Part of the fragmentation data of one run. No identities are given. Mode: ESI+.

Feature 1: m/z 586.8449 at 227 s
Vs [over 50%]: m/z 89.061	133.087	349.190	393.217	437.245
S [15 to 50%]: m/z 87.045	111.045	155.072	177.114	180.104	217.108	261.136	287.151	305.161	438.244	481.270	525.297
M [4 to 15%]: m/z 137.061	173.080	175.098	195.126	199.098	239.151	243.124	283.180	331.182	350.195	394.218	419.236	482.275	564.303	565.292

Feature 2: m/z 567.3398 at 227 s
Vs [over 50%]: m/z 89.060	133.087
S [15 to 50%]: m/z 87.045	155.073	156.014	172.010	177.115	180.105	392.206
M [4 to 15%]: m/z 99.043	111.046	113.063	131.072	137.060	175.099	181.105	195.125	199.096	202.161	209.132	243.126	265.120	280.161	287.155	303.176	331.179	349.188	375.205	393.214	426.273	430.192	437.241	534.236	564.299	564.799	565.309

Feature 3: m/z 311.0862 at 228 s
Vs [over 50%]: m/z 156.079
S [15 to 50%]: m/z 92.051	108.046	156.014	311.087
M [4 to 15%]: m/z 127.052	154.063	155.070	157.081	173.061	218.027	230.084	245.107
W [up to 4%]: m/z 93.056	109.048	141.055	157.016	246.109

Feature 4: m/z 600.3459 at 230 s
Vs [over 50%]: m/z 89.061	133.087	156.014	260.155	416.173	424.229
S [15 to 50%]: m/z 84.082	129.057	140.019	147.067	177.115	180.104	217.108	259.148	261.136	261.160	277.159	305.164	349.189	390.191	393.216	406.215	417.175	425.229	437.243	441.230	481.266	525.297
M [4 to 15%]: m/z 87.045	111.046	157.015	243.152	278.167	315.157	331.179	482.275

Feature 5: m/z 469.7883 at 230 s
Vs [over 50%]: m/z 344.179
S [15 to 50%]: m/z 156.078	343.171	345.182
M [4 to 15%]: m/z 110.073	133.087	180.105	182.095	285.164	468.261
W [up to 4%]: m/z 89.060	150.058	166.089	181.109	202.087	212.134	271.151	286.167	287.149	301.160	346.186	347.163	422.309

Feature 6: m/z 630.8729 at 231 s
Vs [over 50%]: m/z 89.061	133.087	437.244
S [15 to 50%]: m/z 87.045	177.115	217.108	261.135	305.163	349.191	393.217	481.271	525.297
M [4 to 15%]: m/z 95.050	111.046	134.092	137.061	155.072	173.082	175.099	199.099	239.152	243.127	283.181	287.152	331.181	350.195	375.208	394.220	438.247	482.276	491.277	547.284	569.328	609.321

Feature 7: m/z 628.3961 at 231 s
Vs [over 50%]: m/z 89.061	133.088	437.244
S [15 to 50%]: m/z 87.045	177.115	217.108	261.135	305.163	349.189	393.216	481.270	491.275	525.299
M [4 to 15%]: m/z 111.045	131.073	137.062	144.080	155.073	173.081	195.126	199.100	221.140	239.153	243.127	283.182	287.153	331.180	394.223	438.249	482.277	492.277	569.328	596.321	597.320	608.329	609.322

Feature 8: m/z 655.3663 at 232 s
Vs [over 50%]: m/z 655.365
M [4 to 15%]: m/z 89.061	133.087	437.245	652.356	652.857	653.356
W [up to 4%]: m/z 87.045	111.045	113.062	131.072	134.091	137.061	155.072	173.081	177.115	199.100	217.108	243.125	261.135	287.153	305.162	331.180	349.189	375.209	393.217	394.221	419.234	438.247	481.271	482.278	521.265	525.298	609.313	653.859

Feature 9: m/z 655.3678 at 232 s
Vs [over 50%]: m/z 655.365
M [4 to 15%]: m/z 89.061	133.088	349.190	393.217	437.245	652.356	652.858	653.359
W [up to 4%]: m/z 87.045	95.051	111.046	137.062	155.073	173.082	177.115	199.099	217.108	243.126	261.135	287.152	305.163	306.166	375.208	394.221	438.249	481.272	482.277	521.268	525.299	547.281	565.295	609.323	630.341	653.861

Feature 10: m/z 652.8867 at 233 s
Vs [over 50%]: m/z 89.061	133.088
S [15 to 50%]: m/z 177.114	217.109	261.136	305.163	349.190	393.217	437.245	481.271	525.298
M [4 to 15%]: m/z 87.045	95.051	111.046	113.061	131.072	137.062	144.080	155.072	173.082	175.099	199.100	239.153	243.127	287.154	331.181	375.210	394.222	419.237	438.246	482.277	547.284	565.297	569.325

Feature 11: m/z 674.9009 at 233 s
Vs [over 50%]: m/z 89.061	133.088
S [15 to 50%]: m/z 177.114	349.190	393.218	437.246	481.272
M [4 to 15%]: m/z 87.045	95.050	111.045	137.063	155.072	180.104	195.126	199.098	205.089	206.093	217.108	221.142	239.153	243.127	261.136	283.180	287.156	305.163	331.179	375.209	394.219	419.238	463.262	525.300	526.300	569.326	653.351	671.429	672.427

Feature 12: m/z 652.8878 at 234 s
Vs [over 50%]: m/z 89.061	133.088
S [15 to 50%]: m/z 87.045	177.115	261.136	305.163	349.190	393.218	437.245	481.272	525.297
M [4 to 15%]: m/z 95.050	99.044	111.045	113.061	131.072	134.091	137.062	144.080	155.072	175.100	195.126	199.099	217.109	221.142	239.152	243.127	283.181	287.155	331.181	375.209	419.234	438.248	482.277	526.300	569.327

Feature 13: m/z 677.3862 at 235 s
Vs [over 50%]: m/z 677.379
M [4 to 15%]: m/z 89.061	133.088	393.217	437.245	481.272	674.371	674.872
W [up to 4%]: m/z 87.046	134.091	155.073	173.082	175.099	177.115	199.099	217.109	243.126	261.136	287.154	305.164	331.181	349.190	394.220	419.237	438.248	482.277	525.299	526.300	565.297	569.328	609.323	653.352	675.374	675.874

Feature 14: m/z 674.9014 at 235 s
Vs [over 50%]: m/z 89.061	133.088
S [15 to 50%]: m/z 177.115	261.136	305.164	349.191	393.218	437.245	481.273	525.298
M [4 to 15%]: m/z 87.045	111.046	113.061	131.072	134.091	137.061	155.073	173.082	175.099	195.126	199.100	217.108	221.143	239.153	243.127	283.179	287.154	331.181	375.210	419.234	438.248	482.275	526.304	569.329	591.310

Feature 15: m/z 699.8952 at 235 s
Vs [over 50%]: m/z 699.895
S [15 to 50%]: m/z 133.088
M [4 to 15%]: m/z 89.061	177.115	305.163	349.191	393.217	437.246	481.273	525.301	569.326	696.385	696.887	697.382
W [up to 4%]: m/z 87.045	131.073	155.074	199.101	217.108	221.144	243.126	261.136	287.154	331.180	375.209	394.222	419.233	438.250	463.261	482.273	526.303	613.355	677.378	677.881	697.888	698.387

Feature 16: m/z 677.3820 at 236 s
Vs [over 50%]: m/z 677.381
M [4 to 15%]: m/z 89.061	133.088	305.163	349.191	393.218	437.246	481.273	525.302	674.373	674.873
W [up to 4%]: m/z 87.045	111.046	131.072	134.091	155.072	173.081	175.100	177.115	199.099	217.109	243.126	261.136	287.155	331.183	350.196	394.224	438.250	482.277	526.302	569.328	570.332	591.317	613.353	675.376	675.876

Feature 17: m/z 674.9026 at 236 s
Vs [over 50%]: m/z 89.061	133.088
S [15 to 50%]: m/z 87.045	177.115	261.136	305.164	349.191	393.219	437.246	481.274	525.300	569.329
M [4 to 15%]: m/z 95.051	111.046	131.073	134.091	137.062	155.073	175.100	199.100	217.109	239.153	243.126	283.180	287.154	327.208	331.181	350.195	375.211	394.223	419.235	438.246	482.276	526.304	613.355

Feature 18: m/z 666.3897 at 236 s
Vs [over 50%]: m/z 89.061	133.088
S [15 to 50%]: m/z 177.116	261.136	305.165	349.191	393.218	437.247	481.273	525.301
M [4 to 15%]: m/z 87.046	111.046	113.062	131.073	134.091	137.062	155.072	173.081	175.099	180.106	195.127	199.099	217.109	221.143	239.155	243.125	283.181	287.154	327.209	331.183	375.210	438.250	482.276	526.304	569.330	613.356

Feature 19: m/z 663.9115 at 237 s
Vs [over 50%]: m/z 89.061	133.088
S [15 to 50%]: m/z 177.115	305.164	349.191	393.218	437.246	481.275	525.299	569.329
M [4 to 15%]: m/z 87.045	95.051	111.046	113.062	131.073	134.091	137.064	155.073	175.100	180.105	195.125	217.109	239.154	241.104	243.127	261.137	283.181	287.155	331.179	371.238	375.208	392.208	459.293	463.265	482.277	613.358

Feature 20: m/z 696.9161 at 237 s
Vs [over 50%]: m/z 89.062	133.088
S [15 to 50%]: m/z 177.115	261.136	305.164	349.191	393.220	437.246	481.273	525.300	569.328
M [4 to 15%]: m/z 87.046	111.046	113.061	131.072	134.092	137.062	155.073	175.100	195.127	199.100	217.109	221.142	239.153	243.128	283.181	287.155	331.184	375.211	394.221	419.240	438.249	482.275	526.306	613.355

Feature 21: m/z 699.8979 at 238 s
Vs [over 50%]: m/z 699.897
M [4 to 15%]: m/z 89.061	133.088	177.116	305.164	349.191	393.218	437.246	481.273	525.302	696.386	696.889	697.387
W [up to 4%]: m/z 87.046	111.045	113.062	131.073	134.091	144.080	155.073	199.101	217.110	243.127	261.137	287.154	331.182	394.222	419.236	438.250	482.278	526.304	569.328	570.330	613.357	653.355	697.885

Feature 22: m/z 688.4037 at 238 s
Vs [over 50%]: m/z 89.061	133.088
S [15 to 50%]: m/z 177.116	261.136	349.191	393.218	437.246	481.273	525.301
M [4 to 15%]: m/z 87.045	111.046	113.062	131.073	134.091	137.061	155.073	175.099	195.127	199.101	217.109	221.143	239.153	243.128	283.180	287.156	305.164	327.208	375.209	394.221	419.235	438.251	482.279	526.306	569.327	570.336	613.356

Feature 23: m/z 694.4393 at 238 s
Vs [over 50%]: m/z 133.088
S [15 to 50%]: m/z 89.061	177.115	261.136	305.164	349.192	393.218	437.246	481.274	525.299	569.330
M [4 to 15%]: m/z 87.045	111.046	113.061	131.072	134.092	137.062	144.079	155.072	195.126	199.100	217.109	218.122	221.143	243.127	283.181	287.155	331.184	375.210	394.220	419.237	438.251	482.276	526.303	593.345	613.355

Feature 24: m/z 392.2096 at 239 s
Vs [over 50%]: m/z 156.014
S [15 to 50%]: m/z 108.046
M [4 to 15%]: m/z 92.051	120.083	129.072	146.099	157.017	202.163	241.105	392.210
W [up to 4%]: m/z 127.126	158.012	237.201	355.271

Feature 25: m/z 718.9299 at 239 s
Vs [over 50%]: m/z 89.061	133.088
S [15 to 50%]: m/z 177.115	261.137	305.164	349.192	393.219	437.245	481.273	525.302	569.329
M [4 to 15%]: m/z 87.045	111.046	131.072	134.092	137.063	155.073	175.099	199.100	217.108	221.143	239.154	243.128	283.183	287.155	327.209	331.184	375.209	394.223	438.249	463.263	482.278	526.304	613.356

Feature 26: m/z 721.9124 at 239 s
Vs [over 50%]: m/z 721.910
M [4 to 15%]: m/z 89.062	133.088	177.116	305.164	349.191	393.220	437.246	481.275	525.301	569.329	718.399	718.903	719.402
W [up to 4%]: m/z 87.046	111.045	131.073	134.092	137.062	155.073	199.100	217.109	243.127	261.136	287.156	331.182	375.209	394.225	438.249	482.277	526.305	570.333	613.357	697.380	719.901	720.397

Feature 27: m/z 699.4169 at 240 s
Vs [over 50%]: m/z 89.061	133.088
S [15 to 50%]: m/z 87.046	177.115
M [4 to 15%]: m/z 90.064	95.050	99.046	111.046	113.062	131.073	134.091	137.062	155.073	175.099	195.127	199.101	221.143	239.154	243.128	283.179	287.156	305.163	327.209	331.182	349.192	371.235	375.209	393.222	437.245	463.266	481.275	525.302	569.332	696.385	696.887	697.388

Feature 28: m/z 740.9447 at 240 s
Vs [over 50%]: m/z 89.061	133.088
S [15 to 50%]: m/z 177.116	305.164	349.191	393.220	437.247	481.274	525.302
M [4 to 15%]: m/z 87.046	95.051	111.046	131.073	134.092	137.063	155.073	173.082	175.100	195.126	199.100	217.110	221.143	239.154	243.128	261.136	283.181	287.154	327.209	331.182	375.210	419.235	463.266	482.276	526.306	569.330	613.355

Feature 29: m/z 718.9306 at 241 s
Vs [over 50%]: m/z 89.061	133.088
S [15 to 50%]: m/z 177.116	437.246	481.272	525.300
M [4 to 15%]: m/z 87.045	95.051	111.046	113.062	131.073	134.092	137.062	155.073	157.088	175.099	195.127	199.101	221.143	239.153	243.127	261.137	283.181	287.156	305.166	327.208	331.183	349.191	371.237	375.211	393.219	419.237	463.264	526.305	569.329	613.357

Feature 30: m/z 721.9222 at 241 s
Vs [over 50%]: m/z 133.088	721.912
S [15 to 50%]: m/z 89.061	177.116
M [4 to 15%]: m/z 87.045	99.045	111.046	113.062	131.073	134.092	137.062	155.073	175.100	199.101	221.143	243.127	283.181	287.153	305.164	331.185	349.192	375.209	393.220	419.237	437.246	481.275	525.303	569.330	718.403	718.900	719.406
W [up to 4%]: m/z 95.051	195.127	239.153	261.138	613.356

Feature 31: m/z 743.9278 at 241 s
Vs [over 50%]: m/z 743.925
M [4 to 15%]: m/z 89.061	133.088	177.116	305.164	349.192	393.218	437.247	481.274	525.302	569.328	740.413	740.915	741.415
W [up to 4%]: m/z 87.046	111.046	134.092	155.073	199.101	217.109	221.143	243.127	261.136	287.154	331.181	375.211	394.222	419.239	438.250	482.277	526.302	570.333	613.356	657.382	741.916	742.415

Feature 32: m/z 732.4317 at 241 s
Vs [over 50%]: m/z 89.061	133.088
S [15 to 50%]: m/z 177.116	349.191	393.219	437.247	481.274	525.300
M [4 to 15%]: m/z 87.046	111.046	113.062	131.072	134.093	137.062	155.073	175.101	195.127	199.101	221.143	239.155	243.126	261.137	283.181	287.155	305.164	327.209	331.182	371.236	375.211	419.238	438.251	463.264	482.278	526.306	569.330	613.354

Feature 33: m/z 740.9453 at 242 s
Vs [over 50%]: m/z 89.062	133.089
S [15 to 50%]: m/z 177.116	437.248	481.274	525.303
M [4 to 15%]: m/z 87.046	111.046	113.062	131.073	134.092	137.062	155.073	175.100	195.127	199.100	221.143	239.154	243.127	261.135	283.181	287.154	305.164	331.182	349.191	375.212	393.219	419.236	463.267	482.279	569.328	613.359
W [up to 4%]: m/z 99.046	178.119	371.235	570.334

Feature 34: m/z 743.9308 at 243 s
Vs [over 50%]: m/z 133.089	743.926
S [15 to 50%]: m/z 89.061	177.116
M [4 to 15%]: m/z 87.046	131.073	155.073	175.099	243.127	305.166	349.191	393.219	437.246	481.275	525.303	569.329	740.418	740.915	741.412
W [up to 4%]: m/z 99.046	111.046	113.062	134.092	137.063	178.120	195.126	199.101	221.143	261.136	287.155	331.182	375.210	419.238	463.264	613.358	657.383

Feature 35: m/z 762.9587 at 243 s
Vs [over 50%]: m/z 89.061	133.089
S [15 to 50%]: m/z 177.116	305.164	349.192	393.221	437.247	481.275	525.301	569.329
M [4 to 15%]: m/z 87.046	111.046	113.062	131.073	134.092	144.080	155.073	175.101	199.100	217.109	221.143	243.127	261.137	283.181	287.156	327.209	331.183	371.236	375.210	419.239	438.250	482.278	526.307	570.331	613.359	657.382

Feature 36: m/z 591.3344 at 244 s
Vs [over 50%]: m/z 343.174	344.181
S [15 to 50%]: m/z 345.185	468.262	469.268
M [4 to 15%]: m/z 466.246	467.252	470.273	591.333

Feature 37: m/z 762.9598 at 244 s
Vs [over 50%]: m/z 89.062	133.089
S [15 to 50%]: m/z 177.116	349.192	393.221	437.247	481.276	525.302	569.330
M [4 to 15%]: m/z 87.046	95.052	111.047	131.073	134.092	137.062	155.074	175.100	199.101	221.144	243.127	261.138	283.181	287.154	305.165	327.208	331.184	371.237	375.211	419.237	463.269	482.277	507.295	526.305	570.332	613.360	657.383

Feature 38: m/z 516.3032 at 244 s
Vs [over 50%]: m/z 89.062	133.089	393.219	437.246	481.276
S [15 to 50%]: m/z 87.046	177.116	217.110	261.138	305.164	345.152	349.193	482.279
M [4 to 15%]: m/z 99.046	111.046	113.062	131.074	134.092	137.062	144.080	155.072	173.082	180.107	243.127	394.225	438.251	514.374

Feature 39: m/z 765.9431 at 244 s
Vs [over 50%]: m/z 133.089	765.940
S [15 to 50%]: m/z 89.062	177.116
M [4 to 15%]: m/z 87.046	111.047	113.062	131.073	134.092	137.062	155.074	175.101	221.144	287.156	331.183	349.192	393.219	419.238	437.247	481.276	525.303	569.329	613.357	762.432	762.930	763.438
W [up to 4%]: m/z 95.051	217.109	239.154	243.129	305.164	327.210	375.211	463.267	526.308	657.386

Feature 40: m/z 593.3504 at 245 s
Vs [over 50%]: m/z 343.175	344.182
S [15 to 50%]: m/z 345.185	468.262	469.269	593.350
M [4 to 15%]: m/z 470.272	591.334
W [up to 4%]: m/z 285.167	346.188	466.247	467.253

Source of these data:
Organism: Homo sapiens
MS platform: maXis
Preparation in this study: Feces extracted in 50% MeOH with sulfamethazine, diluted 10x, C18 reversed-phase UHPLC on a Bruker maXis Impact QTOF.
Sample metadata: clinical group: HIV infection with opioid and methamphetamine addiction; extract: 50% methanol; method: C18 RP-UHPLC, Bruker maXis Impact; treatment: no buffer; material: feces
Dataset: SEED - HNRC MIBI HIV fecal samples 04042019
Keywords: CMI, SEED, HIV, fecal, Human
